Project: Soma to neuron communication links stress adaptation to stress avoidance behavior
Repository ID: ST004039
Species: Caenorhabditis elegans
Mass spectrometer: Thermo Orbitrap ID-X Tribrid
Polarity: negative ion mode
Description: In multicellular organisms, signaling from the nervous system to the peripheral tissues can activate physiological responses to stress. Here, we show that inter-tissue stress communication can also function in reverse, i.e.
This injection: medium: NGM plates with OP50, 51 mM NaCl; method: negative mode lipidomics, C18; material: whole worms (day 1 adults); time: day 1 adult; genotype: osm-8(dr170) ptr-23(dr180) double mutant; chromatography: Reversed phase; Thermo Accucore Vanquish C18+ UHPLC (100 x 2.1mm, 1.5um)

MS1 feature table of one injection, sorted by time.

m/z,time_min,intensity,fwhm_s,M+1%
736.5280,14.16,3.2e5,11,46
615.5202,14.16,1.6e5,8,48
738.5452,14.16,1.3e5,9,-
784.5852,14.16,5.9e4,12,-
762.5431,14.16,4.9e4,12,-
792.5541,14.16,4.7e4,6,-
848.5412,14.21,1.4e5,8,57
653.5720,14.24,1.8e5,8,46
832.5468,14.24,1.8e5,8,46
503.2129,14.24,4.5e4,17,-
597.4916,14.26,8.3e4,6,-
297.0977,14.26,5.3e4,20,-
453.3945,14.26,4.7e4,11,-
257.0665,14.26,4.2e4,41,-
915.6405,14.29,2.2e5,11,51
726.5422,14.29,1.6e5,9,29
473.2836,14.29,1.5e5,43,-
828.5752,14.29,9.0e4,9,-
836.6130,14.29,7.9e4,8,-
621.4729,14.29,6.3e4,8,-
816.6197,14.31,2.4e5,9,48
798.5256,14.31,1.6e5,9,39
806.5905,14.31,1.2e5,9,-
485.3115,14.31,5.1e4,18,-
589.2861,14.31,4.4e4,52,-
549.3276,14.31,4.4e4,12,-
372.1741,14.31,4.3e4,26,-
649.5044,14.34,6.8e4,12,-
850.5568,14.34,6.5e4,9,-
337.2360,14.34,6.1e4,26,-
311.1135,14.34,5.9e4,94,-
561.3278,14.34,5.5e4,183,-
507.2807,14.34,5.4e4,46,-
257.2396,14.34,4.9e4,134,-
433.1710,14.34,4.7e4,14,-
517.2285,14.34,4.5e4,20,-
774.5644,14.36,3.5e5,9,47
914.6089,14.36,7.8e4,11,60
431.2646,14.36,6.8e4,510,-
829.5781,14.36,4.8e4,12,-
894.6214,14.39,2.7e5,8,59
685.5621,14.39,2.2e5,8,40
761.5925,14.39,1.8e5,8,-
675.5330,14.39,1.7e5,8,-
940.6240,14.39,8.2e4,20,65
494.4656,14.39,5.2e4,9,-
353.3057,14.39,4.5e4,38,-
661.5045,14.41,1.8e5,15,52
896.6368,14.41,1.8e5,11,50
862.5566,14.41,9.6e4,6,-
389.1449,14.41,4.5e4,33,-
764.5589,14.44,1.7e5,8,-
702.4944,14.44,1.2e5,9,53
270.2154,14.44,4.5e4,36,-
313.0783,14.46,2.4e5,9,-
686.5120,14.46,1.9e5,8,-
493.4621,14.46,1.3e5,14,-
642.5674,14.46,1.2e5,6,-
297.0470,14.46,9.5e4,6,-
806.5313,14.46,9.2e4,6,-
685.5045,14.46,6.9e4,8,-
675.4756,14.46,6.2e4,6,-
861.6307,14.46,4.4e4,20,-
446.2472,14.46,4.4e4,21,-
738.5438,14.49,2.1e5,14,49
798.5647,14.49,1.2e5,8,-
794.5316,14.49,7.4e4,12,-
340.2934,14.49,6.0e4,570,-
253.1807,14.49,4.5e4,56,-
824.5414,14.51,3.7e5,8,56
754.5381,14.51,2.3e5,8,43
419.2646,14.51,8.6e4,72,-
455.2647,14.51,6.3e4,90,-
404.2004,14.51,5.4e4,24,-
1486.0846,14.54,1.5e5,6,102
589.3228,14.54,5.8e4,129,-
397.2591,14.54,5.4e4,125,-
415.1606,14.54,5.1e4,104,-
267.1601,14.54,4.7e4,91,-
517.2286,14.54,4.6e4,41,-
402.2211,14.54,4.5e4,38,-
339.2172,14.54,4.4e4,23,-
762.5433,14.56,2.1e5,8,36
812.5795,14.56,1.1e5,6,-
297.0979,14.56,6.0e4,23,-
467.3738,14.56,5.6e4,114,-
573.2911,14.56,4.9e4,33,-
367.1760,14.56,4.4e4,15,-
848.6455,14.59,3.0e5,8,46
623.4889,14.59,1.6e5,9,-
1474.0854,14.59,1.2e5,8,127
788.6233,14.59,8.9e4,6,-
330.1638,14.59,7.5e4,37,-
529.3014,14.59,6.3e4,46,-
551.2707,14.59,6.2e4,44,-
416.2004,14.59,5.3e4,18,-
295.1549,14.59,5.2e4,24,-
545.3327,14.59,4.8e4,43,-
533.3328,14.59,4.6e4,20,-
373.2593,14.59,4.5e4,21,-
812.5415,14.61,3.7e5,9,54
685.5982,14.61,3.6e5,8,49
1462.0860,14.61,2.1e5,6,112
947.6668,14.61,1.1e5,6,-
868.5675,14.61,1.0e5,6,-
885.6412,14.61,8.9e4,8,-
385.2955,14.61,8.1e4,149,-
842.6279,14.61,7.3e4,8,-
499.2909,14.61,5.9e4,70,-
563.3069,14.61,5.3e4,33,-
290.1325,14.61,5.2e4,78,-
280.2362,14.61,5.1e4,73,-
499.3273,14.61,4.6e4,21,-
401.2905,14.61,4.2e4,26,-
820.6065,14.64,3.5e5,9,48
921.6543,14.64,9.3e4,6,-
772.5851,14.67,1.4e5,8,-
830.6271,14.67,1.0e5,6,-
795.6347,14.67,8.2e4,6,-
816.5747,14.67,7.6e4,6,-
323.1498,14.67,5.6e4,32,-
294.1790,14.67,5.0e4,17,-
281.1757,14.67,5.0e4,55,-
455.3011,14.67,4.9e4,32,-
331.2125,14.67,4.6e4,15,-
477.3065,14.67,4.5e4,46,-
385.2228,14.69,1.1e5,455,-
814.6766,14.69,6.8e4,6,-
415.2697,14.69,6.4e4,91,-
537.3462,14.69,6.1e4,88,-
455.3374,14.69,6.1e4,27,-
513.2702,14.69,5.2e4,76,-
557.2965,14.69,4.7e4,9,-
439.3789,14.69,4.6e4,44,-
471.3323,14.69,4.4e4,44,-
429.3220,14.69,4.3e4,11,-
731.5706,14.72,1.7e5,8,39
359.2071,14.72,1.5e5,597,-
339.1809,14.72,8.8e4,108,-
573.3279,14.72,5.0e4,44,-
478.2375,14.72,4.5e4,17,-
780.5539,14.74,2.3e5,8,44
844.6059,14.74,1.8e5,11,50
784.5843,14.74,1.0e5,9,-
463.3766,14.74,9.7e4,6,-
397.2955,14.74,6.1e4,32,-
497.3845,14.74,5.9e4,9,-
499.3636,14.74,4.9e4,23,-
399.3111,14.74,4.5e4,62,-
389.2541,14.74,4.3e4,18,-
455.2283,14.77,6.7e4,100,-
381.3007,14.77,5.1e4,46,-
638.5079,14.77,5.1e4,9,-
409.3321,14.77,4.8e4,18,-
861.5962,14.79,1.1e5,12,60
834.5777,14.79,5.2e4,11,-
270.2155,14.79,5.1e4,20,-
725.5356,14.82,2.7e5,14,-
740.5596,14.82,2.3e5,8,40
687.5198,14.82,2.2e5,9,-
642.5675,14.82,1.4e5,6,-
914.6086,14.82,5.8e4,9,-
314.0098,14.82,5.4e4,37,-
1022.6275,14.84,7.4e4,9,-
572.4318,14.87,2.2e5,9,50
637.5045,14.87,1.0e5,14,-
796.5460,14.87,1.0e5,9,-
640.5518,14.87,1.0e5,12,50
800.5802,14.87,9.1e4,14,58
828.6114,14.87,8.0e4,6,-
814.5944,14.87,5.8e4,9,-
704.5230,14.89,2.6e5,8,39
682.5985,14.89,1.5e5,8,-
953.6796,14.89,1.0e5,8,-
474.2860,14.89,4.6e4,32,-
812.5416,14.94,3.0e5,9,45
674.5123,14.94,2.7e5,8,-
812.5793,14.94,2.0e5,9,52
765.5630,14.94,1.4e5,8,-
874.5566,14.94,1.1e5,8,-
870.5832,14.94,9.0e4,8,-
786.5647,14.94,5.3e4,8,-
561.3276,14.94,4.4e4,27,-
302.1689,14.94,4.1e4,18,-
429.1763,14.97,8.0e4,108,-
369.2279,14.97,6.8e4,24,-
349.1864,14.97,6.7e4,58,-
301.0928,14.97,5.6e4,135,-
327.1083,14.97,5.3e4,18,-
420.2317,14.97,4.9e4,46,-
267.1600,14.97,4.8e4,14,-
820.6058,15.00,2.2e5,8,40
847.6530,15.00,2.0e5,9,76
816.5749,15.00,2.0e5,11,48
808.5464,15.00,1.9e5,8,53
598.5162,15.00,1.4e5,8,-
695.5026,15.00,8.5e4,6,-
353.3058,15.00,5.8e4,29,-
1459.0941,15.00,5.4e4,6,-
395.3163,15.00,5.0e4,88,-
